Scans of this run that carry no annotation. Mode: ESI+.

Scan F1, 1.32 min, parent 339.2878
#m/e;abundance (%)
98.976;89
136.917;10
152.914;7
158.996;100
159.029;11
172.944;15
174.942;11
177.010;22
219.017;61
219.037;38
237.064;9
256.965;34
278.927;28
278.960;14
321.201;20
321.274;8
321.287;10
339.290;21

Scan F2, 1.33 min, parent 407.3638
#m/e;abundance (%)
59.064;3
123.119;6
149.039;4
150.045;6
214.949;3
223.063;4
224.066;18
225.043;8
268.226;7
281.057;3
282.053;12
286.965;5
297.086;3
298.081;6
334.274;24
346.990;3
390.118;5
407.362;100

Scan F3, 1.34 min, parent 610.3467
#m/e;abundance (%)
86.098;3
184.074;56
221.084;2
355.075;18
610.347;100

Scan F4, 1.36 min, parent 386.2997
#m/e;abundance (%)
59.061;50
69.070;6
233.034;11
237.096;8
327.077;100
333.250;9
351.248;9
369.100;14
369.127;83
369.140;51
386.296;30

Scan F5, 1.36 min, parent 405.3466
#m/e;abundance (%)
58.069;2
59.067;2
105.071;2
123.115;9
133.099;2
195.037;6
259.040;4
282.953;8
282.978;3
282.992;3
332.257;41
338.955;6
388.325;3
405.344;100

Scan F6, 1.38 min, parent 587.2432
#m/e;abundance (%)
59.063;11
195.033;2
462.807;1
524.801;1
524.891;1
527.027;1
587.241;100

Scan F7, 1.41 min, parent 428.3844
#m/e;abundance (%)
59.063;79
267.172;32
271.147;32
271.165;8
285.172;5
299.145;34
307.980;23
326.194;18
411.242;26
428.383;100

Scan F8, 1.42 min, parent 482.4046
#m/e;abundance (%)
89.055;3
89.062;10
133.086;28
177.116;11
227.200;43
239.150;3
283.173;65
288.293;5
342.178;6
371.101;6
465.333;24
465.373;25
482.398;100

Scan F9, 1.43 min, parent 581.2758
#m/e;abundance (%)
59.062;13
133.090;2
195.036;3
232.981;2
356.954;2
400.945;3
432.936;2
458.879;2
458.909;2
460.965;2
461.167;7
461.187;1
474.878;1
476.953;3
479.178;3
501.386;12
521.091;4
581.274;100

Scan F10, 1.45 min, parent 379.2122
#m/e;abundance (%)
59.063;6
149.019;4
172.948;10
196.942;14
212.941;7
214.952;100
217.018;11
232.950;11
256.964;58
257.001;15
258.959;12
258.973;8
274.977;24
275.016;10
276.966;16
293.017;25
379.207;7

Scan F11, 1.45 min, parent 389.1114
#m/e;abundance (%)
116.969;34
134.980;7
152.988;2
195.035;100
207.032;3
223.065;5
225.036;2
281.049;2
371.055;18

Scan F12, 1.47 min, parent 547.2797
#m/e;abundance (%)
59.063;19
89.061;2
165.089;1
184.074;2
291.232;2
292.237;2
335.262;2
383.134;5
403.228;2
427.022;2
427.152;3
486.954;1
487.024;2
487.116;3
529.191;1
529.374;4
530.372;11
547.280;100

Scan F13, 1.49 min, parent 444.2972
#m/e;abundance (%)
59.064;7
59.080;5
89.062;13
147.086;6
151.100;31
217.957;3
250.175;36
347.312;100
364.331;20
364.346;9
364.360;13
427.305;52
444.301;60

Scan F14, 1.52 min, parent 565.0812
#m/e;abundance (%)
116.968;9
119.084;4
192.902;5
195.036;39
311.001;2
329.008;22
353.045;6
369.883;5
371.052;100
371.077;6
398.939;4
416.949;6
442.867;3
444.932;4
547.264;16
548.280;10
565.085;13

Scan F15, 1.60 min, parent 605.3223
#m/e;abundance (%)
59.065;10
177.126;2
178.127;1
217.019;18
396.998;3
411.028;4
411.049;9
411.068;3
414.264;1
438.899;1
440.953;1
442.319;2
500.874;2
502.951;3
525.173;2
544.985;2
545.151;4
605.320;100

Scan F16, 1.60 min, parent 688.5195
#m/e;abundance (%)
133.085;4
179.123;2
257.245;4
300.277;3
331.131;7
369.175;2
411.308;7
503.299;2
541.180;2
597.235;3
597.261;2
615.242;10
628.180;13
653.301;18
671.307;24
671.486;19
671.543;1
688.518;100

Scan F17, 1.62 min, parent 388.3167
#m/e;abundance (%)
57.071;2
59.064;100
60.065;5
101.056;5
111.043;11
129.056;25
147.071;16
241.187;20
259.198;5
286.928;10
370.058;3
371.241;26
371.315;17
371.324;3
388.321;99

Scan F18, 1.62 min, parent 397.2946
#m/e;abundance (%)
59.063;17
149.024;61
186.948;10
192.903;7
216.950;36
234.957;4
256.967;100
271.157;23
274.973;30
277.027;20
295.033;16
317.021;54
336.962;22
380.216;9
380.245;28

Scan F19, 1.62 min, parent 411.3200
#m/e;abundance (%)
59.063;6
149.028;3
217.017;100
293.007;5
351.216;17
411.319;4

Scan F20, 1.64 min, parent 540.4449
#m/e;abundance (%)
103.043;10
177.113;12
222.090;7
327.199;6
327.213;33
367.202;31
374.978;18
437.208;17
523.431;11
540.448;100

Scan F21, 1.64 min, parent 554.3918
#m/e;abundance (%)
104.107;3
184.073;18
371.099;4
397.418;4
413.279;6
413.297;14
413.321;5
478.320;9
496.338;100
496.362;12

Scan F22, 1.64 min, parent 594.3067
#m/e;abundance (%)
60.081;1
104.110;5
162.946;4
180.961;1
240.034;1
296.065;1
419.181;3
431.183;2
431.207;4
449.203;3
475.203;2
475.229;2
478.257;13
490.192;2
534.274;16
550.144;4
594.305;100

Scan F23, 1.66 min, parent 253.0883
#m/e;abundance (%)
59.063;38
88.936;3
114.951;3
116.968;72
134.978;5
152.991;3
195.035;100
253.088;12

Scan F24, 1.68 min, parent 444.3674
#m/e;abundance (%)
59.062;8
85.031;4
147.113;1
217.018;4
250.173;9
250.200;2
315.184;15
386.172;1
399.245;2
427.307;10
427.320;2
444.368;100

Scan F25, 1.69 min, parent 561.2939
#m/e;abundance (%)
59.063;15
209.125;1
367.197;3
392.997;1
456.981;1
459.112;1
501.112;1
501.158;2
542.907;1
544.162;1
561.296;100

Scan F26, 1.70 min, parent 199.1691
#m/e;abundance (%)
56.970;10
57.936;6
57.943;3
69.070;7
85.939;18
98.963;31
98.975;18
116.950;10
116.972;7
126.964;8
134.953;5
157.974;100
181.118;12
199.171;5

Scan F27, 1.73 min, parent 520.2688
#m/e;abundance (%)
83.050;4
105.072;14
119.047;8
119.087;25
133.064;9
185.101;3
249.112;19
263.135;4
293.096;3
369.178;5
383.152;12
383.176;5
383.186;8
383.195;3
397.169;5
503.240;100
503.264;32
520.267;13

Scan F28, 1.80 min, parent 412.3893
#m/e;abundance (%)
59.062;98
60.060;4
149.021;10
217.018;27
218.021;19
232.982;14
250.992;12
274.930;14
293.006;14
310.986;5
311.021;12
352.019;14
352.042;6
356.215;5
374.302;7
377.309;4
395.169;5
412.389;100

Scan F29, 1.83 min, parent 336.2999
#m/e;abundance (%)
59.063;100
69.072;8
83.088;6
89.059;5
95.088;7
131.083;6
147.120;5
151.097;25
168.136;5
205.196;10
215.942;5
216.951;5
245.220;6
275.967;4
301.288;20
319.269;4
319.297;68
336.297;36

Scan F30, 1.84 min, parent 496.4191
#m/e;abundance (%)
59.063;4
89.061;11
104.107;5
124.995;3
133.088;9
177.115;3
184.073;30
184.096;3
195.036;7
195.120;3
258.107;2
283.174;56
436.272;3
478.337;15
479.327;3
479.389;23
496.421;100

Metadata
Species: Mus musculus
Run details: genotype: db/m control; method: positive ion mode; health: control; material: Retina
Study: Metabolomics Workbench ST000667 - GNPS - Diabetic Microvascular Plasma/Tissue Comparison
